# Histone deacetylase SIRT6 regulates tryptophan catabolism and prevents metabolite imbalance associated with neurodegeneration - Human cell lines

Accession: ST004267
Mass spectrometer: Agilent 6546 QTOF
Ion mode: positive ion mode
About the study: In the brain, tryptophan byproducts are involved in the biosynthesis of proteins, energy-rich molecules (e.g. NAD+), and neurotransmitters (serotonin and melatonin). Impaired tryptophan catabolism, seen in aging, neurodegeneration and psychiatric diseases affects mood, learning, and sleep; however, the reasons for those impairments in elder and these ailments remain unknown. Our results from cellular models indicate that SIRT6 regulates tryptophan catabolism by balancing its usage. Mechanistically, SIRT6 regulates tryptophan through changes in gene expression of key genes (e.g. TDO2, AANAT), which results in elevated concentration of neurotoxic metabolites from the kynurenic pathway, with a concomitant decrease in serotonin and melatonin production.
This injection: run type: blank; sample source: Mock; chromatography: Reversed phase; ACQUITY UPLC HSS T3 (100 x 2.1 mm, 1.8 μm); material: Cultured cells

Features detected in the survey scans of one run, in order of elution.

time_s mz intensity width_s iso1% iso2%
187 125.986 3.9e4 45 - -
187 268.212 2.0e4 6 - -
187 110.008 1.7e4 49 - -
187 74.530 1.6e4 54 - -
187 174.149 1.3e4 6 - -
188 61.007 7.3e4 56 - -
188 178.107 7.0e4 5 7 -
188 130.008 3.6e4 54 - -
188 167.012 3.5e4 49 9 -
188 236.938 3.4e4 49 - -
188 82.022 2.3e4 55 - -
188 102.013 1.7e4 55 - -
188 90.976 1.4e4 24 - -
190 207.124 1.7e4 5 - -
191 84.080 4.0e4 6 - -
191 231.083 1.1e4 10 - -
191 61.064 1.1e4 11 - -
192 262.201 1.2e4 6 - -
192 174.123 1.0e4 6 - -
193 116.050 3.7e4 8 - -
193 244.039 2.3e4 10 15 -
193 303.115 2.2e4 6 - -
193 118.023 2.1e4 10 - -
193 415.970 2.1e4 9 42 -
193 316.007 2.0e4 8 - -
193 119.040 2.0e4 10 - -
193 274.980 1.4e4 8 - -
193 273.105 1.3e4 5 - -
193 134.061 1.3e4 6 - -
193 387.017 1.3e4 9 - -
193 83.512 1.1e4 10 - -
193 172.536 9.9e3 6 - -
193 269.021 9.5e3 9 - -
195 287.073 7.1e4 6 12 -
195 218.043 4.9e4 6 18 -
195 669.928 4.5e4 9 20 -
195 401.005 4.3e4 8 14 -
195 708.950 4.0e4 8 23 -
195 448.049 3.6e4 5 24 -
195 317.015 3.6e4 6 - -
195 143.018 3.5e4 8 - -
195 231.991 3.4e4 8 - -
195 144.034 2.6e4 9 - -
195 268.998 2.4e4 8 22 20
195 171.005 2.2e4 8 - -
195 226.000 2.2e4 9 - -
195 325.962 2.0e4 9 - -
195 323.006 1.4e4 6 - -
195 271.022 1.4e4 8 - -
195 314.008 1.3e4 5 - -
195 360.037 1.3e4 6 - -
195 327.004 1.2e4 6 - -
195 55.017 1.2e4 5 - -
195 385.028 1.2e4 8 - -
195 472.026 1.1e4 8 47 -
195 429.003 1.0e4 5 - -
195 284.936 9.6e3 9 - -
195 309.989 9.1e3 16 - -
196 177.013 7.4e4 10 6 -
196 127.028 6.9e4 10 - -
196 231.966 6.9e4 11 11 -
196 174.087 3.6e4 6 - -
196 170.996 2.3e4 9 - -
196 97.510 2.0e4 10 - -
196 110.034 1.5e4 11 - -
196 96.037 1.0e4 10 - -
197 203.013 5.3e4 11 7 -
197 272.992 4.8e4 11 - -
197 203.971 4.5e4 11 9 -
197 244.998 3.8e4 11 13 -
197 212.022 2.0e4 13 - -
197 346.981 1.6e4 11 - -
197 196.045 1.3e4 10 - -
197 126.009 1.3e4 11 - -
197 127.530 9.2e3 10 - -
198 347.142 1.6e4 6 - -
198 145.036 1.1e4 19 - -
198 239.175 1.1e4 6 - -
198 218.102 9.0e3 6 - -
200 281.948 9.4e3 10 - -
201 139.036 5.4e4 5 - -
201 117.054 4.0e4 6 - -
203 220.145 1.1e4 6 - -
205 377.152 1.5e4 9 - -
206 233.078 2.6e4 5 - -
206 279.075 1.2e4 5 - -
206 219.133 9.3e3 6 - -
207 302.195 1.2e4 5 - -
210 120.080 6.7e4 6 10 -
210 134.096 2.1e4 8 - -
210 121.072 1.8e4 50 - -
212 606.918 3.5e4 299 - -
214 301.473 4.2e4 247 - -
214 237.087 1.0e4 5 - -
215 156.966 3.5e4 333 - -
215 218.974 1.1e4 60 - -
217 122.089 1.7e4 216 - -
220 345.199 7.2e4 5 14 -
220 244.094 2.0e4 6 23 -
220 207.124 1.4e4 6 - -
